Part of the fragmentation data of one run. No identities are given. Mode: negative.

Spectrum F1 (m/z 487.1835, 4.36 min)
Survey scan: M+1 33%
73.0397;12 125.8726;3 158.8462;6 158.9507;2 160.8416;100 259.1065;17 453.1074;2 487.1839;10

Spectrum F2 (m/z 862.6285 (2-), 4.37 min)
60.6794;3 193.0080;10 213.0144;100 216.7246;10 327.0068;3 347.0114;15 367.0179;20 385.0108;4 387.0263;12 405.0163;5 407.0316;4 425.0269;3 434.0257;9 435.0231;35 475.0347;4 579.0500;4 580.0446;9 629.0378;5 650.0546;5 682.0421;6

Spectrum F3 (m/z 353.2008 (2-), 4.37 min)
56.0358;2 60.6770;3 60.6799;3 96.9592;36 102.9481;3 103.4930;2 122.9751;5 146.9382;6 177.4214;2 216.7074;20 266.9863;3 292.9839;5 301.6558;2 332.9960;5 353.2011;100

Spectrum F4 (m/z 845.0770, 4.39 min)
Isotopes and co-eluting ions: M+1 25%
60.9248;83 570.7921;59 701.9763;86 741.9372;55 845.0807;100

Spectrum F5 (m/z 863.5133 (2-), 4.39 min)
210.1623;30 283.2285;33 301.6514;92 367.0144;32 435.0184;84 580.0492;35 712.1975;100 845.0614;31

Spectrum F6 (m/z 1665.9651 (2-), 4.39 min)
218.9991;97 219.0239;100 278.4740;46 503.8386;45

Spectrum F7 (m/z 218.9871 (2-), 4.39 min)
125.8728;5 129.8663;7 132.9900;4 160.8416;100 170.9867;9 174.9895;23 175.0370;8 178.9921;11 184.8765;8 190.9920;4 198.9816;13 198.9985;13 199.0176;4 201.8347;21 201.8791;7 202.8875;7 218.9856;55

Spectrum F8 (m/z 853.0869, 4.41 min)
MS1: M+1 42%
108.9817;8 213.0139;10 215.2120;23 215.2379;100 277.9221;8 301.7052;19 662.0718;9 853.0917;66

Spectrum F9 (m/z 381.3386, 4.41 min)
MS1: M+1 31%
96.9590;4 126.8800;3 143.9300;1 154.0527;2 208.0750;3 240.0655;2 300.9906;1 320.9962;1 327.9552;1 340.2464;1 340.9857;3 360.9983;1 381.3382;100

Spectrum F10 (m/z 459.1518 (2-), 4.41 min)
54.7118;3 60.7659;8 65.1360;3 145.5378;3 214.9695;3 215.7625;27 215.7876;6 245.0909;100 459.1509;28

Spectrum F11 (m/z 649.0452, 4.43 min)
213.0152;2 215.1844;19 326.6536;2 347.0094;3 367.0155;2 387.0280;3 435.0232;20 514.9624;1 580.0511;4 629.0390;4 649.0460;100

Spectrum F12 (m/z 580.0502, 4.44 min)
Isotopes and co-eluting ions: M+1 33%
60.9268;2 295.2641;1 300.0460;1 301.7045;2 310.0908;1 367.0351;10 491.0462;2 559.0409;2 560.0412;1 580.0503;100

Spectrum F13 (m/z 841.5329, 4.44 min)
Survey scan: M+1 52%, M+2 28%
62.0217;11 96.9588;10 213.0094;12 215.9774;100 216.0027;28 283.2449;12 301.7041;28 327.2343;23 513.2984;17 533.9975;12 565.4990;14 578.5852;15 841.5294;39

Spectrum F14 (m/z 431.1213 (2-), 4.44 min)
60.9301;7 60.9337;11 78.9352;5 82.4525;4 125.8736;7 126.8807;14 127.8702;6 128.8774;13 154.3401;5 162.8388;6 164.7546;5 171.0558;7 173.0578;50 199.0371;69 231.0117;6 231.0751;100 253.0193;5 301.6508;12 350.9894;9 370.9904;7 390.9920;15 411.0046;17 431.1175;45

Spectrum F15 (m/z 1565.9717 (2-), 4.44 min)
138.4500;35 234.2117;35 710.7271;100 1042.6349;39 1520.0474;41

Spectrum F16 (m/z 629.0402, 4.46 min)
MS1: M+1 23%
118.1306;1 215.9653;16 228.9285;2 267.9739;2 305.3673;2 367.2211;2 384.6919;2 512.3737;2 609.0245;2 629.0397;100

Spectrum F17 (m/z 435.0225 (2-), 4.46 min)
60.7303;1 69.6188;1 70.4476;1 73.3252;1 152.9949;1 209.6418;1 216.1227;6 246.0210;1 261.8660;1 285.2057;1 305.8044;1 307.0013;1 327.0044;2 347.0107;2 367.0183;1 374.9878;1 395.0096;1 408.7509;1 415.0218;3 435.0232;100

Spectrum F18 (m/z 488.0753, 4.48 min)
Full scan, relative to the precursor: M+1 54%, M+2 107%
60.9258;5 73.0397;9 125.8727;4 126.8800;3 160.8416;100 162.8397;4 259.1067;9 260.1096;3 429.1061;5 488.0781;17

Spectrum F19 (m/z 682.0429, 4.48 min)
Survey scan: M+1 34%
143.0110;18 213.0148;31 219.1134;11 263.8592;4 453.0341;100 492.7324;4 650.0543;7 682.0431;53

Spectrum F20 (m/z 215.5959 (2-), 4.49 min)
122.8937;3 125.8724;100 126.8800;9 127.8695;2 128.9954;2 157.8625;29 166.9920;5 170.8704;5 194.9871;8 197.1184;2 217.3516;6

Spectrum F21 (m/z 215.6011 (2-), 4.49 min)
122.8929;3 125.8724;100 126.8803;9 127.8693;3 128.9953;3 153.1281;3 157.8627;31 166.9920;4 170.8703;5 182.8590;3 194.9871;8 195.0051;2 219.0860;5

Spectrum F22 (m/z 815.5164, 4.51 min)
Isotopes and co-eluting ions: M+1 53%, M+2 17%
59.0130;7 96.9594;12 241.8464;8 254.7618;6 257.2293;14 301.2171;76 301.7072;12 432.1681;7 513.2911;25 815.5149;100

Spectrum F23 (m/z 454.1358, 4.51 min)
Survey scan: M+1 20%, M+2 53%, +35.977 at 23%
125.8725;45 126.8802;17 141.8679;8 155.8835;5 157.8626;11 159.8781;3 162.8380;4 168.8916;7 218.1202;4 218.1470;3 381.1064;100 454.1336;5

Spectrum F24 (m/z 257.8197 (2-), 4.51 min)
215.5595;2 215.5866;3 219.8456;46 221.8425;100 257.8199;3

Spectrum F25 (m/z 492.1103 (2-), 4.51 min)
52.2856;9 56.0881;8 60.7932;11 60.7963;16 61.4619;8 62.8362;8 65.0321;10 127.8703;17 134.5018;8 162.8382;14 164.8355;92 184.8769;13 196.0371;8 202.8426;13 202.8880;14 206.7266;8 215.5453;11 215.5712;100 217.8661;9 220.8536;90 226.7353;8 290.3692;8 295.2659;51 381.1064;22 383.1038;34 419.1249;11 426.1143;7 456.1331;49

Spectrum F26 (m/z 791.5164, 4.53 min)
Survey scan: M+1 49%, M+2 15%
55.0554;3 60.9277;5 96.9591;5 277.2177;100 288.0768;3 301.7043;6 375.0570;3 513.2871;9 791.5160;48

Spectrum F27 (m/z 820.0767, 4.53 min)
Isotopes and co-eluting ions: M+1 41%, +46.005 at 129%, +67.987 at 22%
59.0783;13 68.0872;15 115.1404;15 219.0124;76 501.0309;18 820.0767;100

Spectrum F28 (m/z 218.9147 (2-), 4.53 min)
55.9993;6 60.6043;11 69.9958;5 87.4898;5 128.8698;6 129.8665;17 132.9899;13 154.9916;8 158.8916;6 160.8414;100 163.5379;5 170.9869;21 171.0042;6 174.9893;52 175.0370;15 178.9923;29 184.8761;9 190.9920;18 198.9821;29 199.0003;32 201.8347;27 201.8794;9

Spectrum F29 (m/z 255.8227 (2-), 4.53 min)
216.1571;2 219.8455;100

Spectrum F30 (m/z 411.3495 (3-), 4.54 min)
95.8145;1 110.9006;1 113.2520;1 125.8731;1 129.3708;1 158.8463;4 203.8524;1 216.1317;14 232.6914;1 237.8313;1 330.9836;1 349.3477;7 350.9887;4 370.9910;3 390.9904;10 392.0063;1 393.3387;24 411.3491;100 429.0151;2 444.0039;2

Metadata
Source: Danio rerio
Acquired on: Thermo Q Exactive HF-X Orbitrap
Genotype: wild type
Method: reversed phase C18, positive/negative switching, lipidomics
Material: muscle
Time: 4 weeks
Sample: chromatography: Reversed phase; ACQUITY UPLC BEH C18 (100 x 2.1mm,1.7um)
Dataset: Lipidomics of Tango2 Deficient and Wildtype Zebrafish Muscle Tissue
